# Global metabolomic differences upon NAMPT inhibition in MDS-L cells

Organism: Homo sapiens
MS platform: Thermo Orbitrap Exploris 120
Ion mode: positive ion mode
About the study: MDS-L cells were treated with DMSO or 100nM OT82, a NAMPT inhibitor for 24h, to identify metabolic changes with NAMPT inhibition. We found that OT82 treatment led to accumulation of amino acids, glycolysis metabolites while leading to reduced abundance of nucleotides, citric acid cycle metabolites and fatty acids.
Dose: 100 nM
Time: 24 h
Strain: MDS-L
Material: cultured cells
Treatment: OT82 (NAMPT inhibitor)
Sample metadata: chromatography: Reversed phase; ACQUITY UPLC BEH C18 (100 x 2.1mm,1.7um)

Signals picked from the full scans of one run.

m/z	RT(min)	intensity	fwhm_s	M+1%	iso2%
388.211	2.38	4.4e4	1	-	-
243.942	2.38	3.9e4	13	-	-
134.097	2.38	3.8e4	4	-	-
338.342	2.38	3.4e4	6	-	-
876.571	2.38	3.0e4	8	-	-
79.029	2.38	1.2e5	86	-	-
358.296	2.38	9.7e4	2	35	-
709.168	2.38	7.5e4	4	-	-
536.166	2.38	3.7e4	9	-	-
747.514	2.38	3.0e4	2	-	-
80.037	2.38	2.6e5	17	-	-
107.967	2.38	2.7e4	9	-	-
431.393	2.39	8.1e4	4	-	-
702.214	2.39	7.0e4	4	69	-
532.385	2.39	6.3e4	1	-	-
383.204	2.39	6.2e4	2	-	-
445.256	2.39	6.1e4	2	-	-
459.356	2.39	5.2e4	2	-	-
723.143	2.39	4.1e4	3	-	-
371.327	2.39	3.8e4	3	-	-
134.095	2.39	3.2e4	3	-	-
67.042	2.39	1.1e5	3	-	-
169.170	2.39	2.8e4	13	-	-
286.907	2.39	2.6e4	8	-	-
399.251	2.40	4.8e5	2	21	-
89.507	2.40	4.1e5	7	-	-
83.060	2.40	2.2e5	1	-	-
444.309	2.40	2.2e5	2	-	-
493.314	2.40	1.0e5	2	-	-
113.107	2.40	8.2e4	1	-	-
221.154	2.40	6.6e4	2	-	-
616.463	2.40	6.3e4	2	-	-
472.364	2.40	4.8e4	1	-	-
182.154	2.40	2.6e4	2	-	-
467.102	2.40	1.9e5	7	35	-
449.287	2.40	1.4e5	1	-	-
708.170	2.40	1.2e5	4	-	-
444.332	2.40	7.7e4	1	-	-
428.337	2.40	7.4e4	1	-	-
850.555	2.40	7.0e4	23	-	-
445.121	2.40	6.2e4	3	-	-
621.419	2.40	4.0e4	1	-	-
306.264	2.40	4.0e4	2	-	-
710.167	2.40	3.8e4	5	-	-
774.542	2.40	3.7e4	4	-	-
361.222	2.40	3.2e4	4	-	-
133.905	2.40	2.8e4	10	-	-
405.261	2.41	1.8e5	1	-	-
572.437	2.41	9.0e4	2	-	-
577.393	2.41	6.4e4	1	-	-
90.009	2.41	4.5e4	2	-	-
132.102	2.41	4.2e4	2	-	-
200.201	2.41	3.7e4	4	-	-
242.096	2.41	3.4e4	4	-	-
811.604	2.41	2.7e4	2	-	-
342.337	2.41	2.6e4	4	-	-
410.857	2.41	2.6e4	5	-	-
361.235	2.41	1.5e5	1	29	-
384.311	2.41	6.0e4	2	-	-
405.168	2.41	5.1e4	1	-	-
356.279	2.41	2.7e4	1	-	-
528.411	2.42	1.3e5	2	24	-
533.367	2.42	6.4e4	2	-	-
730.245	2.42	4.7e4	6	-	-
469.099	2.42	4.1e4	5	-	-
111.522	2.42	3.8e4	3	-	-
164.930	2.42	3.1e4	6	-	-
751.547	2.42	2.7e4	4	-	-
484.385	2.42	1.3e5	2	21	-
163.098	2.42	1.3e5	2	-	-
149.023	2.42	9.4e4	2	-	-
176.106	2.42	3.6e4	2	-	-
686.201	2.42	2.7e4	12	-	-
279.159	2.43	2.0e5	2	20	-
489.340	2.43	8.5e4	2	-	-
301.141	2.43	4.0e4	2	-	-
409.383	2.43	3.4e4	6	-	-
445.314	2.43	1.7e5	2	28	-
111.092	2.43	1.6e5	1	-	-
110.071	2.43	1.2e5	2	-	-
108.068	2.43	1.1e5	1	-	-
440.358	2.43	9.8e4	2	-	-
95.061	2.43	9.2e4	2	-	-
153.113	2.43	8.5e4	2	-	-
70.065	2.43	8.0e4	2	-	-
82.053	2.43	5.5e4	2	-	-
468.390	2.43	3.4e4	2	-	-
119.086	2.43	3.1e4	2	-	-
512.416	2.43	3.0e4	2	-	-
401.287	2.43	3.1e5	2	24	-
291.229	2.43	5.4e4	1	-	-
145.986	2.44	1.3e5	12	-	-
396.332	2.44	8.1e4	2	37	-
424.363	2.44	6.0e4	2	-	-
523.267	2.44	4.1e4	1	-	-
114.128	2.44	3.6e4	20	-	-
335.279	2.44	3.6e4	1	-	-
177.164	2.44	2.8e4	1	-	-
90.008	2.44	2.7e4	1	-	-
357.262	2.44	2.5e5	2	23	-
380.337	2.44	1.0e5	2	-	-
352.306	2.44	6.7e4	2	-	-
258.243	2.44	6.1e4	4	-	-
760.823	2.44	4.3e4	15	-	-
709.516	2.44	3.8e4	7	45	-
313.235	2.45	2.6e5	2	15	-
336.311	2.45	1.3e5	2	24	-
349.236	2.45	9.9e4	4	-	-
308.280	2.45	3.4e4	2	-	-
291.253	2.45	3.3e4	2	-	-
685.204	2.45	3.1e4	12	-	-
443.240	2.45	5.1e4	5	31	-
388.851	2.45	4.1e4	12	-	-
456.839	2.45	3.4e4	11	-	-
460.800	2.45	3.0e4	2	47	-
438.287	2.45	2.9e4	3	57	-
674.505	2.45	2.7e4	4	-	-
459.236	2.46	5.8e4	2	-	-
269.209	2.46	5.2e4	3	19	-
151.098	2.46	2.9e4	4	-	-
482.312	2.46	2.6e4	2	-	-
394.259	2.47	5.8e4	2	-	-
614.448	2.47	3.2e4	1	-	-
619.403	2.47	3.1e4	1	-	-
635.435	2.47	2.8e4	2	-	-
371.183	2.47	1.1e5	2	26	-
592.327	2.47	8.3e4	1	45	-
575.377	2.47	5.4e4	1	-	-
570.422	2.47	5.0e4	2	-	-
591.408	2.47	3.6e4	3	-	-
569.251	2.47	3.6e4	2	-	-
466.317	2.47	2.8e4	5	-	-
712.235	2.47	2.5e4	12	-	-
531.351	2.48	6.9e4	2	34	-
586.453	2.48	6.2e4	3	28	-
526.395	2.48	4.3e4	1	36	-
394.329	2.48	3.4e4	1	-	-
722.509	2.48	3.9e4	3	-	-
487.325	2.49	9.1e4	2	22	-
542.427	2.49	7.3e4	4	33	-
547.382	2.49	6.5e4	2	26	-
179.093	2.49	6.4e4	3	-	-
678.479	2.49	4.4e4	2	38	-
683.434	2.49	4.0e4	2	-	-
202.109	2.49	2.6e4	2	-	-
482.369	2.49	2.6e4	1	-	-
443.298	2.49	1.2e5	1	21	-
441.189	2.49	3.4e4	3	-	-
399.272	2.50	1.2e5	2	22	-
503.356	2.50	7.6e4	4	37	-
422.348	2.50	3.3e4	2	-	-
438.343	2.50	2.8e4	2	-	-
462.367	2.50	2.6e4	2	-	-
748.528	2.50	2.5e4	22	57	-
602.351	2.50	1.0e5	2	41	-
355.246	2.50	8.9e4	1	-	-
634.453	2.50	6.5e4	2	34	-
579.275	2.50	5.5e4	2	-	-
595.382	2.50	4.3e4	2	27	-
487.340	2.50	3.9e4	1	-	-
378.322	2.50	3.2e4	1	-	-
639.408	2.50	3.0e4	2	-	-
459.330	2.51	1.4e5	2	27	-
498.400	2.51	1.2e5	2	26	-
454.374	2.51	9.0e4	2	28	-
590.427	2.51	8.3e4	2	37	-
684.203	2.51	5.0e4	20	-	-
630.479	2.51	4.1e4	1	-	-
384.347	2.51	3.6e4	2	-	-
482.405	2.51	3.0e4	2	-	-
369.384	2.51	2.6e4	8	-	-
838.839	2.51	7.8e4	13	-	-
546.400	2.51	6.1e4	2	26	-
99.055	2.52	4.6e5	2	-	-
83.061	2.52	3.9e5	2	-	-
95.061	2.52	5.1e4	3	-	-
551.356	2.52	5.1e4	2	37	-
101.035	2.52	4.9e4	1	-	-
114.103	2.52	2.7e4	2	-	-
507.330	2.52	9.9e4	2	31	-
410.348	2.52	5.0e4	4	-	-
415.303	2.52	1.7e5	4	-	-
510.277	2.52	4.0e4	2	-	-
459.236	2.52	2.7e4	2	-	-
530.348	2.53	3.1e5	2	36	7
507.272	2.53	2.6e5	2	36	5
463.303	2.53	1.5e5	2	24	-
458.348	2.53	5.5e4	2	20	-
523.246	2.53	5.1e4	2	-	-
190.135	2.53	4.9e4	2	-	-
502.374	2.53	4.8e4	2	31	-
578.348	2.53	4.3e4	2	41	-
486.379	2.53	4.1e4	2	-	-
487.201	2.53	2.6e4	1	-	-
419.277	2.53	1.4e5	2	24	-
442.353	2.53	7.1e4	2	26	-
414.322	2.53	4.2e4	2	-	-
363.251	2.54	3.9e5	2	21	-
375.251	2.54	1.2e5	2	26	-
487.834	2.54	3.1e4	1	-	-
460.270	2.54	1.9e5	7	29	-
398.327	2.54	7.7e4	2	31	-
386.327	2.54	5.7e4	4	-	-
465.821	2.54	3.5e4	2	-	-
370.295	2.54	2.6e4	2	-	-
722.555	2.54	2.6e4	6	-	-
99.055	2.55	3.5e5	1	-	-
443.241	2.55	5.4e4	2	30	-
438.197	2.55	3.9e4	6	-	-
453.168	2.55	3.6e4	6	27	-
416.307	2.55	3.6e4	4	-	-
438.379	2.55	3.5e4	2	-	-
371.277	2.56	1.8e5	3	20	-
501.087	2.56	7.8e4	2	32	30
534.275	2.56	6.4e4	2	-	-
394.353	2.56	6.2e4	4	19	-
548.314	2.56	3.7e4	1	-	-
511.199	2.56	3.5e4	1	-	-
421.794	2.56	3.4e4	4	-	-
463.131	2.56	7.8e4	2	28	-
366.321	2.56	5.4e4	2	-	-
822.483	2.56	4.3e4	4	-	-
508.189	2.56	4.0e4	1	-	-
445.120	2.56	3.7e4	2	-	-
480.157	2.56	3.6e4	2	-	-
214.217	2.56	3.0e4	2	-	-
99.055	2.56	4.5e5	1	-	-
83.061	2.56	4.4e5	1	-	-
87.092	2.56	3.1e5	2	-	-
128.118	2.56	2.7e5	3	-	-
350.327	2.56	1.3e5	2	19	-
111.092	2.56	1.3e5	2	-	-
97.076	2.56	1.1e5	4	-	-
98.071	2.56	9.8e4	2	-	-
113.107	2.56	8.1e4	1	-	-
153.113	2.56	7.5e4	6	-	-
110.522	2.56	7.3e4	7	-	-
99.092	2.56	6.2e4	2	-	-
155.129	2.56	5.5e4	8	-	-
136.087	2.56	4.2e4	3	-	-
125.107	2.56	3.9e4	2	-	-
169.145	2.56	3.9e4	2	-	-
424.272	2.56	3.5e4	2	81	-
70.065	2.56	3.4e4	5	-	-
305.269	2.56	3.2e4	2	-	-
101.108	2.56	3.1e4	2	-	-
322.295	2.56	2.8e4	2	-	-
148.087	2.56	2.7e4	2	-	-
327.251	2.57	2.3e5	2	21	-
140.068	2.57	4.7e4	11	-	-
149.082	2.57	2.6e4	2	-	-
781.529	2.57	2.5e4	2	-	-
283.224	2.58	6.2e4	2	-	-
399.214	2.58	3.1e4	2	-	-
167.129	2.58	4.6e4	8	-	-
737.503	2.58	4.1e4	2	46	-
443.807	2.58	3.9e4	4	-	-
383.101	2.58	3.2e4	5	-	-
311.219	2.59	4.0e4	2	-	-
770.851	2.59	9.8e4	14	-	-
693.476	2.59	6.3e4	2	41	-
502.293	2.59	3.9e4	6	25	-
341.266	2.59	3.0e4	4	-	-
635.880	2.59	2.6e4	12	-	-
688.521	2.60	1.0e5	2	41	-
644.495	2.60	2.0e5	2	32	-
556.860	2.60	9.9e4	17	-	-
103.956	2.60	6.7e4	16	-	-
378.322	2.60	3.0e4	2	-	-
99.055	2.61	3.9e5	1	-	-
649.450	2.61	1.3e5	2	37	-
179.093	2.61	5.8e4	7	-	-
169.145	2.61	3.6e4	2	-	-
176.106	2.61	3.4e4	6	-	-
628.500	2.61	2.6e4	2	-	-
600.469	2.61	3.1e5	2	36	6
605.424	2.61	2.0e5	2	34	7
675.262	2.61	9.8e4	3	43	-
727.275	2.62	4.6e5	2	38	8
700.314	2.62	4.3e5	2	37	10
795.263	2.62	1.8e5	2	32	11
710.395	2.62	1.1e5	2	41	11
974.959	2.62	9.9e4	1	-	-
863.250	2.62	9.7e4	2	39	-
680.348	2.62	6.1e4	1	-	-
696.343	2.62	4.3e4	1	-	-
407.656	2.62	3.6e4	1	57	-
972.983	2.62	3.5e4	1	-	-
717.330	2.62	3.0e4	2	-	-
561.398	2.62	4.0e5	2	29	6
202.135	2.62	1.2e5	2	-	-
163.098	2.62	8.5e4	3	-	-
584.474	2.62	5.9e4	2	32	-
161.082	2.62	4.0e4	4	-	-
203.143	2.62	3.7e4	2	-	-
160.074	2.62	2.7e4	4	-	-
99.055	2.63	3.7e5	3	-	-
140.082	2.63	1.4e5	2	-	-
111.092	2.63	1.1e5	2	-	-
98.071	2.63	6.8e4	3	-	-
931.238	2.63	6.1e4	2	34	-
95.061	2.63	5.6e4	2	-	-
70.065	2.63	4.4e4	2	-	-
122.071	2.63	4.4e4	3	-	-
96.068	2.63	4.0e4	3	-	-
101.035	2.63	3.3e4	3	-	-
136.087	2.63	3.3e4	3	-	-
540.447	2.63	1.3e5	2	30	-
496.421	2.64	2.5e5	3	31	5
123.079	2.65	1.2e5	3	-	-
149.082	2.65	3.5e4	4	-	-
167.093	2.65	2.6e4	4	-	-
548.301	2.65	3.6e5	2	39	8
531.274	2.65	3.2e5	2	34	7
569.230	2.65	1.8e5	2	44	-
89.507	2.65	1.5e5	31	-	-
610.317	2.65	3.0e4	2	-	-
452.395	2.65	3.3e5	2	27	4
604.364	2.65	6.7e4	2	44	-
574.317	2.65	6.1e4	2	43	-
195.123	2.65	3.9e4	3	-	-
494.842	2.65	2.8e4	3	-	-
363.311	2.66	1.5e5	2	22	-
906.826	2.66	5.5e4	21	-	-
407.277	2.66	3.7e4	1	-	-
407.337	2.66	3.4e4	2	-	-
239.149	2.66	2.8e4	4	-	-
714.390	2.66	2.8e4	1	-	-
450.322	2.66	1.2e5	2	27	-
510.277	2.66	3.9e4	2	-	-
427.246	2.67	1.8e5	2	23	-
319.284	2.67	5.3e4	2	24	-
151.096	2.67	4.1e4	2	-	-
135.003	2.67	2.8e4	57	-	-
855.207	2.67	2.7e4	5	77	49
336.311	2.67	1.3e5	3	20	-
450.815	2.67	5.9e4	3	-	-
99.055	2.68	4.3e5	1	-	-
83.061	2.68	3.4e5	1	-	-
95.061	2.68	6.4e4	1	-	-
428.802	2.69	4.8e4	3	-	-
472.829	2.69	3.6e4	3	61	-
553.390	2.69	3.3e4	5	-	-
451.317	2.69	3.2e4	2	-	-
103.956	2.69	9.3e4	13	-	-
453.293	2.69	2.6e4	3	-	-
429.261	2.70	5.8e4	2	21	-
666.369	2.70	2.7e4	2	-	-
110.522	2.71	5.1e4	3	-	-
431.280	2.71	3.8e4	4	52	-
113.071	2.72	3.9e5	8	-	-
111.092	2.73	1.2e5	1	-	-
112.087	2.73	9.8e4	3	-	-
107.061	2.73	6.4e4	1	-	-
153.113	2.73	5.9e4	2	-	-
746.565	2.73	5.6e4	4	-	-
167.129	2.73	4.3e4	2	-	-
751.518	2.73	2.8e4	3	-	-
297.240	2.74	2.0e5	2	19	-
658.511	2.74	1.7e5	3	38	-
663.466	2.74	9.5e4	3	44	-
702.537	2.74	8.4e4	3	45	-
376.319	2.74	5.8e4	2	23	-
707.492	2.74	5.6e4	3	58	-
450.322	2.75	5.7e4	2	27	-
427.246	2.75	8.2e4	2	28	-
642.516	2.75	2.6e4	4	-	-
614.484	2.75	2.8e5	3	-	-
99.055	2.76	3.8e5	3	-	-
128.118	2.76	2.3e5	4	-	-
123.079	2.76	1.1e5	6	-	-
140.082	2.76	9.1e4	9	-	-
97.076	2.76	8.2e4	2	-	-
98.071	2.76	5.1e4	9	-	-
70.065	2.76	4.5e4	2	-	-
83.061	2.76	3.0e5	2	-	-
619.440	2.76	1.6e5	3	38	-
111.092	2.76	8.2e4	1	-	-
155.129	2.76	3.3e4	6	-	-
96.068	2.76	3.2e4	3	-	-
615.488	2.77	8.5e4	3	-	-
528.438	2.77	2.7e4	3	-	-
338.342	2.78	4.4e5	5	24	3
575.413	2.78	3.0e5	3	34	6
374.303	2.78	1.3e5	2	24	-
397.379	2.78	2.6e4	3	-	-
570.458	2.78	4.0e5	3	29	6
576.332	2.78	1.6e5	4	37	9
553.257	2.78	1.3e5	4	43	10
352.321	2.78	3.7e4	2	37	-
598.489	2.79	4.0e4	3	32	-
531.387	2.79	3.8e5	3	30	7
510.437	2.79	1.8e5	3	25	8
554.463	2.79	6.2e4	3	31	-
110.522	2.79	4.3e4	2	-	-
194.118	2.79	2.7e4	22	-	-
195.123	2.79	3.2e4	4	-	-
467.414	2.80	8.1e4	3	14	-
377.326	2.81	1.4e5	3	22	-
425.288	2.81	8.3e4	2	24	-
